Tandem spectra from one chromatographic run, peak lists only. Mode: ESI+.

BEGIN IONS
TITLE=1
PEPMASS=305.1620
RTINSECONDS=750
147.118 2
191.071 4
247.100 7
247.134 2
249.115 9
303.146 13
303.199 3
305.163 100
END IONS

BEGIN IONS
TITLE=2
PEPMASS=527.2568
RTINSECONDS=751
121.064 26
123.043 83
137.059 36
165.055 25
179.070 33
181.087 62
193.086 25
197.083 46
209.081 100
223.098 60
235.137 25
237.116 54
251.093 28
251.130 25
255.127 42
267.125 52
279.127 26
279.162 25
283.121 34
295.157 47
525.274 30
527.257 32
END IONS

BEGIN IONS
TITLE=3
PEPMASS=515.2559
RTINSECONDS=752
123.043 100
137.059 51
181.087 42
183.066 31
193.087 30
195.103 45
197.082 34
209.082 64
223.099 27
237.114 56
251.094 23
251.132 29
253.109 31
255.123 58
267.123 26
269.140 30
271.121 24
283.121 21
311.151 24
325.170 25
513.275 34
515.262 27
END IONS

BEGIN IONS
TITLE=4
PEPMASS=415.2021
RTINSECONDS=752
121.064 12
123.044 71
137.059 28
155.071 10
165.053 12
181.087 40
183.066 25
193.087 13
195.101 16
197.083 31
207.102 20
209.082 100
211.098 13
223.099 29
225.115 11
251.097 13
255.124 26
265.111 13
267.129 17
283.120 19
413.297 12
415.200 29
END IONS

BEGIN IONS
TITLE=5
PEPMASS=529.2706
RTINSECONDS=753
123.044 100
137.058 35
179.069 22
181.086 64
183.066 24
193.087 39
195.102 32
197.082 69
209.082 77
211.097 24
223.096 50
225.078 19
237.114 32
251.133 22
255.123 38
267.125 50
281.145 24
283.124 34
325.170 23
339.187 19
527.258 26
529.271 29
END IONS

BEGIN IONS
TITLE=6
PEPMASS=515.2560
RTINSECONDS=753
121.065 19
123.044 100
137.060 53
177.092 27
179.070 25
181.087 67
183.066 39
195.103 38
197.082 39
209.082 56
211.097 19
223.098 20
235.136 18
237.115 37
239.132 19
251.130 24
253.109 30
255.126 57
267.127 33
311.152 32
325.166 28
513.275 30
END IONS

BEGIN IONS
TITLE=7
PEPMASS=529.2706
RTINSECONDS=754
123.044 100
137.060 64
165.055 26
179.071 33
181.087 65
193.089 40
195.102 50
197.082 76
209.083 71
211.098 42
223.099 51
237.112 28
255.125 55
267.126 42
271.123 23
281.140 26
283.122 38
325.167 29
329.163 28
527.254 23
527.296 28
529.273 40
END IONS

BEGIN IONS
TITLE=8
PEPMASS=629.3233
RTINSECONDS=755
123.044 78
137.060 45
181.087 49
195.104 24
197.080 34
207.103 21
209.084 55
211.099 23
235.136 23
237.114 50
251.129 24
255.125 77
267.126 21
295.160 29
307.159 23
313.169 38
323.151 28
325.168 37
329.163 100
341.169 22
627.338 22
629.323 19
END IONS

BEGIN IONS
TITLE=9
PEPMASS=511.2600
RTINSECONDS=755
121.065 23
123.043 100
137.061 36
179.072 23
179.108 26
181.087 44
193.087 52
195.102 42
197.082 41
209.082 85
223.098 30
237.113 45
251.131 35
255.124 24
265.112 34
265.144 24
267.125 65
309.171 24
323.156 27
509.251 33
509.279 38
511.264 32
END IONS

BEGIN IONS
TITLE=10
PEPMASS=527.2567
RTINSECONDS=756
123.043 100
137.059 35
177.092 25
181.085 65
193.087 36
195.101 51
197.082 35
209.081 77
221.119 31
223.099 50
235.136 28
237.114 62
255.124 42
267.126 42
279.125 25
281.137 32
283.123 34
295.157 25
325.166 28
329.164 42
525.283 25
527.257 27
END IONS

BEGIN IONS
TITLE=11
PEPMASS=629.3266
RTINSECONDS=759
123.044 79
137.060 32
181.087 50
195.103 40
197.083 49
209.084 39
211.098 29
221.119 29
223.098 25
237.114 36
253.110 27
255.126 47
267.125 33
295.158 43
311.155 47
313.167 36
323.155 27
325.170 32
329.165 100
341.165 29
369.193 24
627.343 29
END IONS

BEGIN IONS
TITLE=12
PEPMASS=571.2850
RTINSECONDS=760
123.044 100
137.060 60
165.055 25
181.087 62
183.068 26
193.088 42
195.103 44
197.082 50
209.083 46
211.097 26
237.116 56
239.129 26
251.131 42
253.110 31
255.127 40
267.128 35
283.121 33
295.157 37
311.152 25
325.168 35
329.164 71
569.311 29
END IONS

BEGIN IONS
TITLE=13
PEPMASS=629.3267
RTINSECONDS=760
123.044 57
137.060 37
179.069 18
181.087 59
195.103 44
197.083 33
209.083 41
221.118 18
223.098 20
237.115 40
253.111 20
253.146 21
255.127 49
267.126 23
295.160 32
311.152 34
313.171 23
323.155 25
325.173 28
329.164 100
330.165 18
341.166 28
END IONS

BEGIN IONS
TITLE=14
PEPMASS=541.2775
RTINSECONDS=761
123.044 100
137.061 37
163.077 30
179.073 40
181.087 66
193.086 38
195.103 50
197.083 32
209.082 59
223.097 35
235.135 40
237.116 56
251.131 35
253.109 47
255.129 40
267.124 27
281.143 33
283.119 29
295.159 39
309.173 28
539.296 47
541.271 27
END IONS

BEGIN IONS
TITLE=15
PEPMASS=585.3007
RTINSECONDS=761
123.044 100
137.060 66
181.086 80
183.067 31
193.087 40
195.102 34
197.083 70
209.084 73
211.098 45
223.100 36
237.113 62
251.131 32
255.125 70
267.127 50
281.143 36
283.125 33
295.160 35
311.153 43
313.167 33
329.165 89
341.164 53
583.322 38
END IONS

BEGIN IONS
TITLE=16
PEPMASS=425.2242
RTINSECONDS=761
121.066 40
123.044 82
179.071 46
179.110 35
181.088 54
183.068 44
193.089 29
195.103 35
197.081 27
209.083 55
221.120 26
223.098 46
237.115 100
251.093 29
251.133 27
255.126 30
267.126 36
295.158 47
351.182 28
423.206 41
423.245 57
425.227 39
END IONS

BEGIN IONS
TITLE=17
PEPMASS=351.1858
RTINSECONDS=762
123.043 20
179.074 11
181.087 21
183.069 12
193.087 37
195.106 11
209.083 27
221.121 16
223.096 19
233.120 15
235.099 41
235.133 11
237.114 18
263.168 11
265.145 16
291.126 14
291.159 32
293.141 67
295.159 12
349.192 100
349.243 13
351.184 66
END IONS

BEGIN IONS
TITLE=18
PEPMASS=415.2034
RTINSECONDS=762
123.043 48
137.063 15
179.111 18
181.086 25
183.068 19
195.105 15
197.083 23
207.103 24
209.083 100
210.086 13
211.099 13
223.097 13
237.114 13
251.093 12
253.113 12
255.124 49
265.114 12
267.127 13
281.107 12
281.139 17
283.120 17
415.205 22
END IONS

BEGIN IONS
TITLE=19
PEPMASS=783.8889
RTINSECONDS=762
123.044 13
137.060 8
181.088 8
183.068 5
193.088 6
195.103 7
197.082 11
209.082 8
211.100 6
223.100 6
251.131 6
253.112 6
255.126 7
295.159 7
329.165 7
381.198 6
385.192 7
397.194 6
403.208 5
443.233 5
781.423 5
783.888 100
END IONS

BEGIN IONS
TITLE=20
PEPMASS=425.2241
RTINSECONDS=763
123.044 100
137.060 26
165.058 23
177.092 32
179.071 39
179.108 24
181.087 57
183.066 32
193.089 35
195.105 33
197.083 21
209.083 39
223.098 44
235.134 40
237.114 75
267.125 22
277.146 23
293.142 20
295.158 29
423.203 21
423.242 23
425.225 26
END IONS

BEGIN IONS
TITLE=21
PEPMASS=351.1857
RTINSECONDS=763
123.043 14
123.083 18
163.076 17
179.071 28
181.089 18
193.087 15
209.081 27
221.084 12
221.117 10
223.099 27
235.100 55
235.136 17
237.115 19
265.148 18
277.145 16
291.128 11
291.162 28
293.142 48
295.157 13
333.170 12
349.192 100
351.186 83
END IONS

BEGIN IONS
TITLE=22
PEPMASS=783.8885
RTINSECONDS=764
123.044 15
137.060 10
181.086 10
193.089 7
195.105 9
197.082 12
209.084 10
223.099 6
237.115 7
255.125 8
267.125 8
295.160 6
311.155 6
329.167 9
369.201 6
381.199 6
385.189 6
387.207 7
397.192 6
399.207 6
411.203 6
783.888 100
END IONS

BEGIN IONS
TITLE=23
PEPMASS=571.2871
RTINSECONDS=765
123.044 100
137.059 49
165.056 25
181.086 66
183.069 31
193.088 22
195.104 33
197.083 49
209.082 45
223.097 30
237.115 34
239.093 28
251.131 37
255.125 53
267.128 38
295.157 30
309.175 26
311.153 28
313.170 27
323.152 21
325.166 34
329.165 78
END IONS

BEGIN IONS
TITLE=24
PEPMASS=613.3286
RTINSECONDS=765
123.044 92
137.061 63
179.073 40
181.087 77
193.087 32
195.103 40
197.083 73
209.082 57
223.100 38
237.115 49
251.130 36
253.110 31
255.125 52
295.158 60
309.175 36
311.152 46
313.169 49
323.152 46
329.163 100
341.162 38
353.167 33
611.346 31
END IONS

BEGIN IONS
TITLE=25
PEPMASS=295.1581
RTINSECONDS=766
123.045 13
123.083 14
137.062 5
163.077 10
165.089 5
179.071 100
181.088 11
195.103 32
205.124 5
207.068 7
207.102 5
221.117 11
223.099 15
235.101 9
235.133 13
237.115 85
238.117 13
277.151 6
293.103 8
293.140 26
293.177 21
295.157 12
END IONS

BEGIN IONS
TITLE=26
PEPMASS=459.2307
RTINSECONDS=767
123.044 100
137.060 60
165.055 16
179.073 39
181.088 44
183.066 36
193.086 28
195.105 23
197.083 49
198.087 16
209.083 27
211.097 20
237.114 33
253.112 18
255.125 82
269.141 41
311.156 18
325.170 22
329.161 23
456.243 16
457.249 22
457.347 20
END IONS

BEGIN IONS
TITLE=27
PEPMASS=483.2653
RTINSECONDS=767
123.044 100
137.060 49
163.077 27
165.055 27
177.092 32
179.071 41
181.087 53
183.068 26
195.105 51
197.083 40
209.083 53
223.100 29
235.134 34
237.115 75
251.132 42
255.125 28
267.126 38
291.162 34
295.158 54
351.187 31
353.199 26
481.255 47
END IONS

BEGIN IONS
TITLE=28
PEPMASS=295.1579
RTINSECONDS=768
122.099 6
123.045 20
123.083 10
124.089 6
139.081 6
177.092 5
179.072 100
179.108 8
180.072 5
181.085 7
195.104 25
207.103 8
209.087 8
221.119 8
223.100 19
235.100 22
235.136 16
237.114 95
275.166 7
293.144 19
293.178 12
295.156 31
END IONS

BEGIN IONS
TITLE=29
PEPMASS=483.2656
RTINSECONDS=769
123.044 100
137.061 34
177.093 44
179.072 27
179.108 21
181.088 56
193.087 40
195.101 40
197.082 50
209.086 49
221.117 22
223.098 45
235.135 45
237.114 47
251.135 22
255.122 27
277.147 24
293.141 22
295.158 48
351.184 24
481.255 44
483.269 29
END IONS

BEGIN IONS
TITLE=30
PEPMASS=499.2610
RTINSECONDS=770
123.044 100
137.060 35
177.092 25
179.072 25
181.087 73
183.066 30
193.089 22
195.103 57
197.083 40
209.084 41
221.120 19
223.100 38
237.115 54
251.131 23
253.110 26
255.125 35
267.126 32
295.159 41
309.176 28
497.252 21
497.285 21
499.263 25
END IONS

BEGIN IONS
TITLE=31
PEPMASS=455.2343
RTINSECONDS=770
121.064 25
123.044 71
137.060 45
181.087 43
183.066 26
193.087 51
195.102 30
197.083 29
209.082 100
211.098 30
223.101 38
237.115 51
249.116 23
251.130 30
253.110 25
253.145 21
267.127 45
295.159 31
325.168 24
453.217 28
453.254 24
455.241 26
END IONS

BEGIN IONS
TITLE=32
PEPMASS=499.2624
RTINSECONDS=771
123.044 83
137.060 36
177.092 42
179.073 30
179.109 32
181.087 100
183.067 31
193.088 28
195.104 68
197.083 38
209.083 66
223.098 45
235.136 39
237.116 70
251.131 46
253.110 28
255.127 63
267.124 38
295.158 45
311.157 27
497.281 38
499.261 34
END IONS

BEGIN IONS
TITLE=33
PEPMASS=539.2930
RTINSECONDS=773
123.044 100
137.061 38
181.087 62
193.088 47
195.103 39
197.082 30
209.081 58
223.098 47
235.136 39
237.115 63
251.133 48
253.109 29
255.125 28
267.128 30
269.142 31
277.146 29
282.285 52
295.123 47
295.156 55
351.185 29
537.264 38
537.316 30
END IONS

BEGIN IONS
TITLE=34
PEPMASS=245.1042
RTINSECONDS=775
83.062 6
97.074 5
107.063 10
124.088 100
148.091 27
165.118 11
192.881 8
206.146 5
245.104 29
END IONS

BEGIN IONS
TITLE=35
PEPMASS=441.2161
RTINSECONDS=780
121.065 22
123.043 100
137.060 30
177.091 24
179.070 23
179.107 20
181.086 46
183.064 26
193.086 23
195.101 32
197.080 46
209.082 34
223.095 27
235.132 28
237.113 48
237.151 21
251.129 27
253.107 18
255.124 44
267.125 31
295.156 25
439.234 37
END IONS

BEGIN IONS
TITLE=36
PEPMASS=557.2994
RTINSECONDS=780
123.044 100
137.059 46
181.087 77
193.085 25
195.103 33
197.081 49
209.081 41
223.097 36
235.134 30
237.113 38
239.131 25
251.129 33
253.145 24
255.123 35
267.124 25
293.140 26
295.155 31
311.152 34
313.166 26
329.161 28
555.286 37
557.298 41
END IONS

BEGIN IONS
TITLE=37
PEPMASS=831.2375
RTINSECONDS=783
89.061 13
133.088 18
144.079 12
166.092 14
177.116 19
188.106 12
226.955 17
775.255 13
797.961 14
798.215 13
798.471 19
801.472 10
801.672 12
802.064 11
819.277 9
827.887 12
828.087 22
828.216 12
828.286 26
828.478 17
828.879 10
831.236 100
END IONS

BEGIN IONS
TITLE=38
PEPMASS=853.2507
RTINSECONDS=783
89.062 23
123.044 19
133.088 48
144.079 44
158.968 17
166.092 39
177.116 43
188.106 37
210.122 19
226.955 87
232.133 22
243.944 26
362.931 28
819.974 22
820.226 21
820.480 30
849.989 20
850.229 24
850.486 26
850.974 22
851.497 28
853.251 100
END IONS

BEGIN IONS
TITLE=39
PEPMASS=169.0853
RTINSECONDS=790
79.054 12
81.070 5
84.959 100
85.943 6
85.962 4
88.952 6
90.902 10
96.994 4
102.970 12
105.036 4
109.064 6
110.975 4
113.963 6
115.008 5
123.077 11
139.006 5
END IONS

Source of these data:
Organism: Homo sapiens
Acquired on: maXis
Study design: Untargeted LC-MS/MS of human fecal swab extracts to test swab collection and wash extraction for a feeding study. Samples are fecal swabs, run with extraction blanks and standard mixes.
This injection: method: C18 RP-UHPLC, positive ESI, Bruker maXis Impact HD; material: feces (swab extract); extract: 90% ethanol, resuspended in 50% methanol
Project: feeding study
Tags: human, fecal, swab wash test
